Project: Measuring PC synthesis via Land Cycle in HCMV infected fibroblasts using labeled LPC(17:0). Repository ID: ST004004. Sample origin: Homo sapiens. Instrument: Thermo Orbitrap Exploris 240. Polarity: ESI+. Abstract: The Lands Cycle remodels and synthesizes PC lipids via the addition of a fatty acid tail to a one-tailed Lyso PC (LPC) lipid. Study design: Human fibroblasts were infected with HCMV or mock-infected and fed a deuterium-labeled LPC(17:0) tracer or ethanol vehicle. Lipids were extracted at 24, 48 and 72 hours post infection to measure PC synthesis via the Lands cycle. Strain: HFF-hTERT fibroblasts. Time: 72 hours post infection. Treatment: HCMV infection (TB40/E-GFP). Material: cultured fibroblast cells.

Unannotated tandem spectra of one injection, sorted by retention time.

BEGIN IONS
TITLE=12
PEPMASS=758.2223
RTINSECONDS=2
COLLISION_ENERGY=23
139.9841 5
144.8238 5
173.0936 6
200.0625 21
201.0701 36
221.0842 13
225.0430 7
239.0955 19
281.0511 31
299.0620 100
341.0154 8
355.0704 43
359.0290 26
415.0369 39
429.0887 55
503.1083 60
672.4741 7
END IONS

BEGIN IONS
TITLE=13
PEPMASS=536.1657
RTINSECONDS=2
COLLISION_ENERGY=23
63.0248 7
105.1223 10
167.0553 10
200.0617 24
201.0701 75
239.0950 9
281.0511 35
285.2920 9
295.0010 8
297.0816 11
299.0620 100
344.9749 8
359.0305 14
415.0374 44
503.1082 32
END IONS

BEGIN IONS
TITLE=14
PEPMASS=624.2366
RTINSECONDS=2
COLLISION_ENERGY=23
97.8932 12
149.0444 13
200.0622 25
201.0703 100
203.1062 20
212.8677 13
221.0845 59
239.0952 57
247.2287 15
259.0703 14
295.1032 88
306.2487 14
307.0793 14
369.1221 50
378.7671 11
436.7280 23
438.7443 17
478.7726 27
585.3196 12
620.4236 12
END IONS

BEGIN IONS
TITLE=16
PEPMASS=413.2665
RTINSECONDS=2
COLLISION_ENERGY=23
80.9600 4
108.8908 4
200.0623 7
201.0697 23
211.9290 4
301.1408 10
375.7629 4
413.2666 100
END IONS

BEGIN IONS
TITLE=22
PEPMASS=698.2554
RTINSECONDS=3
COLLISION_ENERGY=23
85.0862 16
102.1283 15
200.0624 33
201.0698 100
206.1650 19
221.0843 48
224.2048 20
225.0438 32
239.0953 41
295.1029 40
299.0620 23
369.1219 74
549.9457 16
END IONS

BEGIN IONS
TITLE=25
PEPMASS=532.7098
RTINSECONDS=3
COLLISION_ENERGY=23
195.0442 17
200.0626 37
201.0700 100
218.2097 14
276.2869 16
318.7918 22
386.7807 41
409.1888 16
END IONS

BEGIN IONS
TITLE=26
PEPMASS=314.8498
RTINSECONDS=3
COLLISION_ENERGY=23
86.1179 55
123.9871 59
168.9193 56
198.8972 53
202.0656 100
219.0047 60
END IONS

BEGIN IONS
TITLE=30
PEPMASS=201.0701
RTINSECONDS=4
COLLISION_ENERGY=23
116.9624 100
END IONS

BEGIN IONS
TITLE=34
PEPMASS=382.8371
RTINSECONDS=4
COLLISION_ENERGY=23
54.9586 72
71.0493 75
82.9603 83
118.1462 74
244.1266 79
249.7461 74
254.2457 72
256.1483 75
306.6960 65
322.7908 100
END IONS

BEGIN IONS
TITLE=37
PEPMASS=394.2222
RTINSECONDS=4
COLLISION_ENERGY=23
164.8282 38
209.1171 100
332.7963 44
END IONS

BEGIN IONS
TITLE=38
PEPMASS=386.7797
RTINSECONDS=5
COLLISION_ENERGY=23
51.8444 43
53.4493 50
62.1132 46
74.5681 54
78.4130 48
88.1966 52
129.5992 49
135.3258 52
144.5089 47
153.5740 48
154.8082 43
200.6618 48
271.4953 46
318.7929 78
355.0698 100
END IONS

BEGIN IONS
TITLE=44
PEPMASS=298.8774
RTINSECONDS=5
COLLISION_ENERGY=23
62.0018 91
102.1393 84
103.0152 89
287.1352 100
END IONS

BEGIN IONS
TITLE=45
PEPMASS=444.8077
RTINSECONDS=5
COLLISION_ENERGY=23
59.9340 19
86.0878 17
291.6894 19
341.0173 31
359.0285 100
435.9527 22
END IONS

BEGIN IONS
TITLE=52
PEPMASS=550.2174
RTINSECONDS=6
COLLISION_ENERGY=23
58.9369 58
150.1532 57
202.0655 100
259.0150 60
294.7755 54
453.4474 62
534.7050 66
END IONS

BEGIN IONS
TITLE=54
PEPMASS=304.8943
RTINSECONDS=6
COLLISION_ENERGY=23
54.9142 80
75.0982 55
90.9766 76
115.0336 57
130.0656 73
202.0889 100
END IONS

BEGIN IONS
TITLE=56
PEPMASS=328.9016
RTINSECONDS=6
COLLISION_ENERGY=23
61.0173 85
70.0105 100
79.8682 83
107.0919 90
135.0713 83
320.1013 78
END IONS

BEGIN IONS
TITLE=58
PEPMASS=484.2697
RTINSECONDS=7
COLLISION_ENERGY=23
67.0269 61
145.0290 63
186.0584 54
206.1116 54
264.8573 56
467.4275 65
484.2756 100
END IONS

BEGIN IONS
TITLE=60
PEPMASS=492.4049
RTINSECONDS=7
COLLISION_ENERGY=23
77.0832 87
87.0068 93
103.9274 85
223.0614 90
275.2350 100
380.1842 92
END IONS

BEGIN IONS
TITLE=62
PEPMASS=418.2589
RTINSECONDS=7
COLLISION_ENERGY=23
58.9967 72
60.0657 74
70.0197 77
73.9762 100
175.8763 79
243.1688 85
END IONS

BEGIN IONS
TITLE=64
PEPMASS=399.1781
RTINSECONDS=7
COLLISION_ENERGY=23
55.0246 7
103.8469 8
228.0738 8
267.1807 7
302.0366 7
368.1453 8
399.1777 100
END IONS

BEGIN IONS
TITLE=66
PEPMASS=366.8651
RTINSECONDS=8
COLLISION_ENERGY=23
62.9290 96
65.8874 91
81.0788 84
98.1299 96
134.0427 100
318.0422 86
END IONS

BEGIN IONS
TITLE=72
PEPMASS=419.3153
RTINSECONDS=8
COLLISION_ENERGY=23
63.8290 73
87.7786 76
89.3329 81
125.4182 94
135.1223 87
322.6888 100
415.0550 79
END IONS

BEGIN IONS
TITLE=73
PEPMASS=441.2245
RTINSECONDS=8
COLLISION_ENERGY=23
65.9503 11
124.9715 11
198.0786 12
202.0891 23
271.9334 12
274.8016 12
321.1122 10
372.3192 11
441.2249 100
END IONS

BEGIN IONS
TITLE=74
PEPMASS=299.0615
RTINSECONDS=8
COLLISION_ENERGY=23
202.0655 66
205.9890 33
255.7832 46
299.0613 100
END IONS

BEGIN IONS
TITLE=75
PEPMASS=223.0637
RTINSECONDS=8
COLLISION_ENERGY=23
56.0410 7
57.9798 7
107.8562 7
223.0636 100
END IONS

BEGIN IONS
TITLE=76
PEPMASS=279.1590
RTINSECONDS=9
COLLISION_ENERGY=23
51.9427 14
71.0483 13
149.0234 29
208.9259 12
229.9403 12
236.8786 22
246.8622 29
264.8727 100
END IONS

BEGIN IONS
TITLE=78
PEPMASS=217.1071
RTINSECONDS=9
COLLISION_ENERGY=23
155.0704 15
202.8953 18
217.1074 100
END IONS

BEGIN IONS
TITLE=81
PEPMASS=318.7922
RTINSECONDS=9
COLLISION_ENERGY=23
59.0563 60
164.1561 63
210.9635 69
231.2670 64
308.8076 100
END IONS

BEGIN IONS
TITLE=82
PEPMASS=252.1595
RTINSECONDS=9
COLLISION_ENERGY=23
52.0807 5
83.9277 5
92.0675 5
162.8508 5
218.1480 6
252.1593 100
END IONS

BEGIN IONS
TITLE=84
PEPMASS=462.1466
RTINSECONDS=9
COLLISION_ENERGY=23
65.0204 89
259.9503 96
314.2772 100
393.2918 93
END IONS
